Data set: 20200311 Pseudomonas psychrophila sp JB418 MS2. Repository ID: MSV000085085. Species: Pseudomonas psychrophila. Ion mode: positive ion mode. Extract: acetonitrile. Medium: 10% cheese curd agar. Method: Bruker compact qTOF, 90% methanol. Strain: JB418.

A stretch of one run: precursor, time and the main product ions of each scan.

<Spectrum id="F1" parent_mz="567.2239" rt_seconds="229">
<mzs>145.054 169.132 213.091 215.162 217.138 226.121 230.113 235.146 252.050 256.104 366.033 368.028 405.175 411.182 411.672 438.230 439.720 443.153 444.180 445.181 459.183 459.686 468.185 468.230 477.203 487.221 524.039 526.041</mzs>
<intensities>19 24 17 15 14 18 100 15 16 73 50 18 49 18 37 14 24 14 31 19 71 31 17 21 16 16 20 21</intensities>
</Spectrum>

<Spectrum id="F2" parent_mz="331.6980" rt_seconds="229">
<mzs>155.120 166.088 171.115 175.120 182.157 183.114 185.106 199.183 200.140 206.140 209.165 218.138 237.157 253.167 254.169 262.155 263.140 270.191 271.182 279.169 280.175 288.203 289.207 305.160 306.163 314.673 322.187 323.188</mzs>
<intensities>38 45 17 35 6 27 7 8 46 8 10 10 13 54 8 6 10 19 8 6 14 87 11 47 9 12 100 16</intensities>
</Spectrum>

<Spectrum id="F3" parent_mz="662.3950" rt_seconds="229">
<mzs>155.121 200.147 211.106 217.111 226.111 226.155 228.131 228.168 230.112 244.123 253.159 253.177 257.163 305.154 305.174 322.182 341.147 417.262 436.225 470.255 486.249 497.321 515.328 515.390 516.329 645.361 645.403 662.396</mzs>
<intensities>11 16 7 5 7 5 30 6 12 10 11 9 5 13 9 8 6 5 5 7 8 6 30 7 14 6 6 100</intensities>
</Spectrum>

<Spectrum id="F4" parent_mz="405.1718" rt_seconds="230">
<mzs>154.994 155.979 160.008 169.007 182.982 183.030 191.024 195.020 197.039 199.052 201.046 204.049 205.004 215.050 223.015 225.029 226.025 226.077 232.015 234.085 250.029 252.046 276.099 282.084 290.093 326.124 381.085 396.119</mzs>
<intensities>37 26 36 67 29 32 25 33 37 24 26 24 27 23 24 33 23 29 26 34 39 33 100 29 62 63 62 23</intensities>
</Spectrum>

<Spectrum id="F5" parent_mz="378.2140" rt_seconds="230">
<mzs>153.106 171.119 198.125 226.117 227.125 230.115 231.174 258.108 268.162 327.168 338.126 338.143 355.163 356.163 357.180</mzs>
<intensities>6 10 17 100 9 9 4 16 6 6 5 5 68 14 10</intensities>
</Spectrum>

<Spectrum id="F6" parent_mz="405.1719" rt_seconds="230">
<mzs>145.996 146.989 154.992 155.017 155.978 169.009 172.008 173.000 181.014 187.018 194.123 194.999 195.023 197.033 203.010 207.021 215.045 226.076 241.082 250.045 252.048 270.054 276.094 290.092 317.123 339.113 381.087 391.087</mzs>
<intensities>39 36 35 35 38 80 29 34 29 30 27 37 36 29 27 33 30 62 35 32 34 28 98 100 53 30 49 32</intensities>
</Spectrum>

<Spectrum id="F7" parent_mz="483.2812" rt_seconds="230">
<mzs>172.075 174.094 183.116 183.149 195.112 199.977 211.145 212.139 215.141 217.153 294.181 308.195 316.181 317.226 320.098 353.211 371.124 375.439 381.176 385.073 409.224 409.265 410.079 417.693 417.745 418.194 480.707 481.205</mzs>
<intensities>4 5 7 31 6 4 24 6 100 5 4 11 5 4 6 5 6 5 4 4 5 8 5 5 7 5 4 4</intensities>
</Spectrum>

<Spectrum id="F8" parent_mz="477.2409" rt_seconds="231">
<mzs>152.045 157.105 166.086 175.117 200.134 237.098 298.007 322.184 350.215 351.165 358.672 366.055 370.221 376.706 399.701 418.201 426.735 428.168 432.140 435.225 435.725 441.731 450.232 459.244 459.737 462.189 471.694 472.174</mzs>
<intensities>18 31 20 20 19 25 26 52 20 22 25 19 19 20 19 18 30 27 34 100 27 23 36 31 19 20 23 19</intensities>
</Spectrum>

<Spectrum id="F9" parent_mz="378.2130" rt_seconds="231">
<mzs>153.107 171.115 183.117 198.124 201.121 226.119 227.122 230.117 241.079 241.098 258.109 310.136 327.171 338.140 340.152 355.162 356.165 357.173</mzs>
<intensities>7 12 5 25 10 100 13 5 5 4 17 4 12 8 4 73 16 5</intensities>
</Spectrum>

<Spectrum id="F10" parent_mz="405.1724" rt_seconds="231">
<mzs>145.995 155.976 169.007 169.989 171.027 181.034 182.983 183.024 185.000 187.014 194.118 197.036 215.054 225.033 226.075 228.096 242.098 250.026 252.043 255.050 270.053 276.102 290.093 317.116 326.133 355.133 381.083 382.107</mzs>
<intensities>34 63 51 25 26 31 26 42 32 27 35 40 31 32 83 34 31 27 39 25 34 85 100 36 27 25 57 25</intensities>
</Spectrum>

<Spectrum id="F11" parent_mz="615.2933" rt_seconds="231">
<mzs>145.054 165.069 166.085 175.126 179.088 183.113 195.075 200.141 288.206 305.156 322.186 334.106 435.261 444.732 483.737 484.231 489.734 492.251 492.750 493.255 493.289 493.746 498.250 498.742 507.254 507.755 508.262 548.368</mzs>
<intensities>8 11 9 7 7 6 7 5 7 6 14 8 7 6 11 9 6 100 47 13 6 6 7 18 59 35 11 6</intensities>
</Spectrum>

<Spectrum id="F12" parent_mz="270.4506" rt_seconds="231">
<mzs>155.977 156.001 156.105 158.005 160.012 165.975 173.007 174.062 179.009 181.005 184.995 186.053 194.117 203.020 207.083 212.074 226.079 226.851 227.044 228.092 239.017 252.043 252.076 267.008 267.111</mzs>
<intensities>35 31 35 29 32 39 25 29 25 27 44 26 44 31 31 100 52 26 39 56 42 53 61 31 37</intensities>
</Spectrum>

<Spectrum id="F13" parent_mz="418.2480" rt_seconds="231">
<mzs>151.049 181.069 195.113 210.171 213.164 230.142 230.157 231.171 233.131 247.129 256.173 294.174 304.100 311.222 316.942 323.029 323.234 329.220 342.160 352.236 358.348 362.752 369.243 378.459 383.061 405.723 406.240 414.306</mzs>
<intensities>39 35 37 50 61 56 47 43 55 48 75 34 38 35 36 46 34 100 33 38 36 33 88 35 35 99 76 47</intensities>
</Spectrum>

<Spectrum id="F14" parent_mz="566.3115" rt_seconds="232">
<mzs>151.092 167.078 169.137 170.138 197.128 215.137 221.105 226.129 230.123 252.041 256.105 256.147 269.124 338.133 365.022 366.033 367.032 397.183 405.169 405.267 409.208 437.206 437.242 446.276 493.563 524.050 525.035 525.311</mzs>
<intensities>17 18 100 29 35 41 16 17 26 17 55 16 20 55 28 56 21 19 16 16 50 30 30 17 19 19 17 47</intensities>
</Spectrum>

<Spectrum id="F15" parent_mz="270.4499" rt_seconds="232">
<mzs>153.996 154.999 159.021 160.010 166.127 166.995 171.031 173.003 174.028 183.068 187.018 188.990 191.066 194.125 197.036 198.084 200.057 205.013 212.079 226.081 228.090 230.029 233.096 250.031 252.043 253.048 254.037 255.049</mzs>
<intensities>16 16 17 18 23 20 18 15 16 24 23 20 16 42 20 19 15 22 45 31 47 19 16 17 100 20 20 16</intensities>
</Spectrum>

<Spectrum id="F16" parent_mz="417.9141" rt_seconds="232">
<mzs>181.137 185.166 186.173 208.158 214.147 230.149 233.131 235.142 238.154 239.154 254.144 256.175 271.199 275.150 311.204 311.238 313.252 327.200 329.218 330.258 343.234 353.219 369.258 405.726 406.227 406.261 410.208 414.295</mzs>
<intensities>35 15 14 16 15 100 16 22 18 18 26 15 15 18 24 20 16 17 45 20 25 18 31 51 18 31 22 18</intensities>
</Spectrum>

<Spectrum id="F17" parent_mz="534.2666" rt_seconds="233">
<mzs>150.057 166.057 166.086 179.081 193.058 199.073 200.147 223.071 241.082 304.091 322.109 322.189 323.193 334.102 435.268 436.211 483.248 483.743 484.242 489.736 492.248 492.752 493.245 498.257 498.742 507.254 507.751 516.259</mzs>
<intensities>18 16 23 15 13 16 13 14 14 16 13 50 14 28 29 19 13 29 17 20 100 70 29 19 43 62 58 15</intensities>
</Spectrum>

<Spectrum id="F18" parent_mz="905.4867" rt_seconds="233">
<mzs>153.066 155.123 157.062 167.048 171.074 181.061 183.107 194.059 198.090 199.068 200.075 200.143 209.056 216.098 222.053 226.079 227.067 236.062 244.098 245.122 254.125 288.066 305.159 358.133 471.227 758.427 888.481 905.486</mzs>
<intensities>10 4 25 4 13 19 4 6 4 12 5 5 8 10 7 10 4 4 7 7 4 4 5 5 8 7 4 100</intensities>
</Spectrum>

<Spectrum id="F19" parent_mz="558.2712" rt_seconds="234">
<mzs>145.053 164.073 166.086 180.065 192.065 210.069 246.101 263.142 294.107 305.180 322.187 360.193 401.218 426.217 426.241 426.715 435.227 435.726 436.229 441.233 441.729 450.228 450.738 451.244 459.252 459.734 468.238 548.362</mzs>
<intensities>13 7 18 11 7 6 7 7 7 7 24 18 9 8 7 10 100 58 20 21 8 44 20 7 9 6 10 12</intensities>
</Spectrum>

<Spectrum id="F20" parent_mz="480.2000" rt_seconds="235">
<mzs>164.975 172.074 211.152 215.141 224.017 270.019 280.990 298.009 304.174 315.045 350.156 358.659 359.163 394.046 397.676 406.663 412.058 414.665 414.695 435.271 435.730 436.225 453.676 462.220 471.189 471.693 472.200 480.200</mzs>
<intensities>18 21 20 56 20 43 26 20 18 22 36 70 17 25 18 23 21 23 17 29 45 24 26 18 34 69 17 100</intensities>
</Spectrum>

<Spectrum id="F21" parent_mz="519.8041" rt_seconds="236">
<mzs>155.086 159.114 165.065 166.097 169.140 175.123 181.061 185.165 187.110 197.128 199.069 209.057 213.160 226.081 263.138 270.176 300.201 313.688 322.101 322.190 323.101 342.198 385.217 413.736 435.280 470.272 492.251 492.746</mzs>
<intensities>29 12 8 8 6 7 10 100 12 7 8 7 41 14 8 10 8 7 6 11 8 8 14 10 13 8 16 12</intensities>
</Spectrum>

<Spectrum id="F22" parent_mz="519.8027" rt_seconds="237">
<mzs>155.084 165.067 169.109 169.137 185.167 186.172 213.161 226.096 270.197 294.112 313.690 322.196 342.210 355.126 356.206 379.667 385.222 385.724 412.743 413.732 414.237 435.270 436.275 470.286 470.811 484.231 492.250 492.750</mzs>
<intensities>10 4 4 5 100 13 40 6 4 7 5 11 7 4 4 6 18 8 4 10 5 9 5 6 5 4 16 10</intensities>
</Spectrum>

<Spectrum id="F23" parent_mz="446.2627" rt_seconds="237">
<mzs>159.984 167.135 183.116 183.153 184.151 193.134 198.112 219.108 220.153 226.085 226.117 229.156 230.156 297.199 308.160 326.206 327.203 335.923 339.922 340.161 341.021 353.231 356.211 361.764 425.244 431.979 436.204 436.250</mzs>
<intensities>9 9 11 23 18 19 11 22 9 10 16 100 21 10 9 66 23 10 10 30 10 9 12 10 14 12 12 9</intensities>
</Spectrum>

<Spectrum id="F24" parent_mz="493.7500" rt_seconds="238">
<mzs>145.055 165.075 169.096 175.125 183.118 183.144 200.142 211.112 217.134 226.125 227.102 228.131 230.156 240.137 314.667 315.182 322.188 323.183 325.704 338.684 352.709 353.201 370.711 386.206 419.225 435.273 435.336 436.272</mzs>
<intensities>24 20 30 36 25 24 21 24 26 20 36 32 22 21 89 40 63 34 21 33 32 36 86 32 22 100 20 43</intensities>
</Spectrum>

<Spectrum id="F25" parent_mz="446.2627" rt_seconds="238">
<mzs>160.097 166.104 167.061 183.153 195.126 198.124 200.135 226.124 227.123 229.155 230.172 243.108 261.161 307.145 312.171 322.188 326.207 327.216 332.199 332.694 339.182 339.208 340.163 341.015 341.185 342.159 425.270 436.213</mzs>
<intensities>7 8 7 6 6 7 6 13 15 100 14 7 7 8 10 9 40 20 7 7 7 8 17 11 7 8 11 8</intensities>
</Spectrum>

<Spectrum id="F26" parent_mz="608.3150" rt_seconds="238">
<mzs>147.077 164.105 167.116 174.001 179.117 194.128 195.117 200.011 229.154 230.142 238.870 256.140 261.151 287.780 291.175 326.207 327.215 406.677 408.243 417.209 429.207 447.241 465.431 503.256 532.330 533.264 560.665 561.270</mzs>
<intensities>14 22 17 14 17 17 17 19 81 26 14 18 21 16 18 100 25 15 23 28 14 17 15 18 14 22 18 35</intensities>
</Spectrum>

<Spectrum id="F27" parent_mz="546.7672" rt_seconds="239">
<mzs>146.064 159.095 160.099 170.064 183.149 188.071 189.080 194.129 205.098 206.102 211.147 217.085 315.143 318.180 322.662 325.665 339.655 374.187 388.182 388.684 415.232 416.243 446.223 462.233 529.290</mzs>
<intensities>14 23 6 6 18 94 17 6 100 6 20 7 9 12 5 8 5 11 17 6 30 7 5 6 6</intensities>
</Spectrum>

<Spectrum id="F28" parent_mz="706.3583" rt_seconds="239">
<mzs>166.087 172.114 181.100 183.150 200.104 201.109 211.142 212.135 226.119 228.172 229.104 242.150 313.184 324.168 339.199 342.186 347.165 347.195 348.159 359.231 365.183 410.245 462.242 470.238 471.246 513.289 520.285 575.319</mzs>
<intensities>61 19 19 64 33 69 54 16 40 17 77 47 17 36 100 99 36 26 17 17 26 21 18 51 23 18 16 27</intensities>
</Spectrum>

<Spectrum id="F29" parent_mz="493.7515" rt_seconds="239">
<mzs>145.049 183.113 185.102 200.137 202.125 209.189 211.138 242.152 245.125 253.174 279.172 314.670 315.173 322.187 323.194 323.686 344.198 344.715 352.706 362.189 370.706 371.198 385.725 386.213 386.717 435.276 436.298 460.733</mzs>
<intensities>16 20 19 38 14 12 13 18 13 16 12 50 30 26 14 18 14 16 23 13 41 16 24 18 15 100 24 14</intensities>
</Spectrum>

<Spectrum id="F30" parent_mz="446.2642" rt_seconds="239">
<mzs>166.060 181.078 183.148 183.180 198.134 211.142 219.112 226.119 229.153 230.158 243.118 244.123 261.150 263.133 266.253 322.682 326.206 327.222 339.195 340.163 341.165 355.153 356.397 357.209 377.075 396.197 408.232 425.265</mzs>
<intensities>13 9 11 7 8 8 6 12 100 9 13 8 6 7 7 6 63 12 6 25 8 12 6 8 8 6 7 16</intensities>
</Spectrum>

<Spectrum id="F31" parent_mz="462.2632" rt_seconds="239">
<mzs>180.069 184.983 201.126 225.041 226.079 228.134 231.129 233.126 245.119 279.141 322.104 322.186 339.117 342.207 349.185 352.682 357.213 390.694 394.117 405.729 405.797 406.237 406.723 408.710 419.210 435.225 435.734 436.271</mzs>
<intensities>30 17 24 15 15 20 22 55 42 16 25 27 16 15 15 23 18 25 15 100 18 60 19 29 17 55 20 29</intensities>
</Spectrum>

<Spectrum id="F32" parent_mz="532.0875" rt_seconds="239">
<mzs>155.117 159.102 166.082 167.120 229.150 229.188 230.157 238.108 239.146 244.181 254.151 257.152 346.865 352.963 376.230 393.973 403.200 405.725 406.237 492.744 492.789 493.238 507.741 516.749 517.258 518.532 530.292 530.375</mzs>
<intensities>13 34 13 13 100 23 30 18 18 12 13 16 21 14 14 13 12 18 27 18 16 16 22 17 16 14 29 29</intensities>
</Spectrum>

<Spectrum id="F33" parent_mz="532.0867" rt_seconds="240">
<mzs>155.089 163.064 167.115 175.092 175.121 203.091 228.149 229.154 230.164 238.919 284.138 332.086 376.217 405.723 451.263 453.257 460.236 473.233 474.254 474.814 492.744 493.239 507.253 507.750 509.514 516.760 524.878 530.316</mzs>
<intensities>14 14 19 25 13 15 13 100 22 13 17 15 15 21 14 14 16 14 15 13 15 14 15 27 13 15 13 34</intensities>
</Spectrum>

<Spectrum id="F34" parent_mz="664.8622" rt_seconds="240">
<mzs>159.094 165.135 188.074 200.136 229.153 230.116 231.121 233.137 235.156 253.147 277.042 279.150 284.132 311.180 324.163 326.212 346.087 350.153 405.723 406.218 435.263 535.652 544.197 549.777 558.744 573.311 662.383 663.307</mzs>
<intensities>27 21 21 21 20 100 19 24 23 25 18 18 19 19 22 51 18 21 21 22 20 23 17 22 18 19 18 18</intensities>
</Spectrum>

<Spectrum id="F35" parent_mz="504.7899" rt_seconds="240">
<mzs>177.111 197.130 199.152 213.087 213.106 226.124 229.154 230.114 231.118 310.721 317.803 322.195 339.226 341.196 342.197 342.795 358.150 364.687 366.677 367.190 401.359 407.430 409.220 410.364 440.686 456.303 468.240 469.247</mzs>
<intensities>6 13 5 9 6 19 6 100 17 5 5 6 8 5 5 5 5 6 9 5 5 6 5 5 5 5 6 6</intensities>
</Spectrum>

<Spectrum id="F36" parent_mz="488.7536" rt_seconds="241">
<mzs>147.078 169.137 173.129 174.132 180.098 183.118 183.147 185.163 198.124 201.126 226.121 227.172 229.152 231.166 244.128 245.139 255.169 280.133 282.263 283.212 295.156 311.195 340.171 351.236 386.057 393.213 435.264 436.229</mzs>
<intensities>55 19 32 18 17 17 18 19 16 20 19 69 29 16 100 25 52 14 14 14 18 20 17 14 16 14 14 13</intensities>
</Spectrum>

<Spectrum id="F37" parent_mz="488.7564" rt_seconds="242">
<mzs>147.081 169.141 173.132 191.122 197.127 198.121 216.128 219.115 226.124 227.109 227.174 229.156 244.130 245.132 255.177 279.131 291.164 321.183 322.195 326.208 327.241 339.198 340.167 352.218 440.252 451.283 453.243 473.248</mzs>
<intensities>16 9 16 9 11 8 8 19 15 15 8 14 100 12 27 8 9 13 11 23 9 7 16 17 14 9 15 7</intensities>
</Spectrum>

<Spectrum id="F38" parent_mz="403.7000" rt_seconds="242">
<mzs>147.990 169.097 171.114 212.122 217.134 219.148 220.171 227.129 245.114 247.144 248.143 251.891 268.170 278.931 285.260 288.171 300.171 302.929 321.194 323.870 332.133 336.657 336.760 345.248 345.826 376.195 392.249 402.146</mzs>
<intensities>14 40 14 12 37 42 11 12 100 26 13 12 12 10 11 11 11 12 12 11 13 12 14 12 12 13 13 11</intensities>
</Spectrum>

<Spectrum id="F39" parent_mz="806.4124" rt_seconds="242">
<mzs>176.063 196.107 217.136 219.146 245.116 246.114 247.139 248.145 316.164 316.189 317.159 318.181 338.688 380.124 392.186 415.242 429.655 489.244 490.233 490.292 534.344 560.297 586.743 648.519 662.378</mzs>
<intensities>4 5 10 8 100 13 17 5 7 5 8 4 4 4 8 4 4 23 11 4 4 6 4 4 4</intensities>
</Spectrum>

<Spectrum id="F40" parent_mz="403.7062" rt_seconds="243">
<mzs>149.075 153.107 169.097 198.922 215.130 217.134 218.143 219.158 222.127 227.103 245.118 246.129 247.149 248.147 275.100 292.116 316.164 316.184 318.175 321.195 322.216 326.007 336.243 339.251 384.658 392.183 392.224 394.240</mzs>
<intensities>21 14 60 13 13 73 14 77 13 14 100 32 28 17 16 14 21 21 42 22 13 13 16 13 13 17 19 16</intensities>
</Spectrum>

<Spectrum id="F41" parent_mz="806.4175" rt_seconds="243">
<mzs>169.099 217.132 219.154 245.115 246.118 288.164 296.170 316.161 318.184 392.196 415.238 489.228 560.277</mzs>
<intensities>11 21 8 100 14 8 6 6 8 9 4 13 6</intensities>
</Spectrum>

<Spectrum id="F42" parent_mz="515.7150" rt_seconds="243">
<mzs>146.071 155.115 173.131 181.064 188.070 198.132 215.141 223.055 227.046 244.129 255.131 322.182 339.142 344.663 347.126 352.158 352.210 365.676 366.150 366.189 374.668 375.167 375.658 435.268 447.267 485.206 505.195 505.968</mzs>
<intensities>7 7 9 8 7 7 7 9 10 8 7 11 7 9 7 31 7 8 10 11 100 47 9 8 7 7 13 7</intensities>
</Spectrum>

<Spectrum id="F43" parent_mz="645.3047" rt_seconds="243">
<mzs>155.100 175.117 180.112 181.131 184.151 191.117 195.112 198.102 211.118 242.143 247.104 258.111 260.160 263.139 264.151 280.174 309.170 315.836 351.231 405.722 409.197 416.100 437.464 464.324 480.690 501.213 501.721 548.598</mzs>
<intensities>9 7 8 7 7 7 8 8 9 7 7 8 9 100 17 7 7 7 11 9 7 7 8 8 8 9 19 7</intensities>
</Spectrum>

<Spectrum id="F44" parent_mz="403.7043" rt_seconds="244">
<mzs>169.014 169.103 192.994 215.054 217.138 218.135 219.146 220.140 245.113 246.117 247.142 262.821 268.163 294.709 296.158 301.158 301.936 316.108 316.173 316.214 317.171 318.184 321.191 339.782 344.198 355.873 392.203 392.230</mzs>
<intensities>6 12 8 6 36 15 24 6 100 16 32 7 11 6 11 7 7 7 8 8 6 7 8 6 7 8 6 7</intensities>
</Spectrum>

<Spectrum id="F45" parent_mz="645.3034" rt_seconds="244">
<mzs>167.093 169.135 202.118 211.107 217.137 226.156 240.124 255.178 263.136 264.143 304.110 305.847 375.220 437.414 490.205 501.213 501.719 502.200 502.726 506.779 506.808 507.650 542.886 559.793 596.083 633.795 636.846 643.031</mzs>
<intensities>9 9 12 13 25 15 11 11 100 31 9 11 10 10 9 25 9 10 11 10 14 12 9 10 10 10 9 11</intensities>
</Spectrum>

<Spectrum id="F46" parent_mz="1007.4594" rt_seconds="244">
<mzs>162.092 168.080 179.167 183.086 183.150 184.149 188.068 189.085 192.127 199.091 205.096 209.132 211.145 213.130 214.153 313.116 336.108 337.174 369.179 415.235 415.286 416.226 570.862 845.396 899.900 899.951 900.439 998.513</mzs>
<intensities>17 29 18 22 96 21 52 18 19 22 21 21 33 22 19 17 18 18 17 100 30 30 18 26 27 18 18 24</intensities>
</Spectrum>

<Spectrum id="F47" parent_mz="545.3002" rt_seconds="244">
<mzs>155.079 158.092 159.093 160.098 170.060 171.068 175.132 187.093 199.106 204.112 204.147 212.151 217.137 227.104 298.116 298.150 299.130 312.760 315.154 326.168 331.188 337.139 342.203 351.208 352.151 393.085 397.175 416.909</mzs>
<intensities>11 8 100 13 37 12 10 9 9 19 10 9 19 20 29 11 16 11 19 14 8 11 11 12 16 9 11 11</intensities>
</Spectrum>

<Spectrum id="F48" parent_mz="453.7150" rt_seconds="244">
<mzs>157.061 166.089 171.077 172.063 181.063 182.046 199.072 200.140 216.101 217.083 218.082 226.081 227.071 228.136 244.093 245.077 246.083 253.165 288.201 305.162 314.675 322.188 323.197 341.108 359.118 435.271 436.223 436.275</mzs>
<intensities>7 12 6 7 15 14 19 10 14 100 6 6 6 7 10 44 8 9 10 9 12 44 7 6 13 50 6 11</intensities>
</Spectrum>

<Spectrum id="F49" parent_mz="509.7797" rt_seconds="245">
<mzs>163.051 175.114 183.108 185.088 199.081 209.061 211.116 216.095 226.080 228.150 229.177 244.109 305.167 306.174 317.680 322.193 340.134 355.160 364.096 393.365 401.214 405.718 406.225 435.274 436.279 453.241 493.724 507.288</mzs>
<intensities>15 17 15 17 34 15 23 17 15 37 26 19 16 22 18 34 17 29 15 16 17 38 25 49 16 22 17 100</intensities>
</Spectrum>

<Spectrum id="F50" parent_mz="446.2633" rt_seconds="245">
<mzs>181.061 183.150 198.128 211.142 226.120 229.155 230.159 243.111 261.156 270.173 326.207 327.210 339.199 339.226 340.161 408.219 425.249 426.257</mzs>
<intensities>8 15 11 10 17 100 12 9 10 9 64 9 4 5 32 5 17 4</intensities>
</Spectrum>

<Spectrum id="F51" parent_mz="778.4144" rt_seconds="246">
<mzs>147.046 152.085 153.100 155.085 167.083 169.136 181.099 182.099 197.129 199.109 202.085 227.102 247.137 258.069 258.104 264.135 275.097 292.130 293.129 310.220 421.178 422.176 543.263 568.330 568.841 573.334 617.320 769.522</mzs>
<intensities>12 11 11 38 10 35 58 10 27 16 19 11 10 12 14 13 16 100 23 13 62 26 13 25 16 11 13 15</intensities>
</Spectrum>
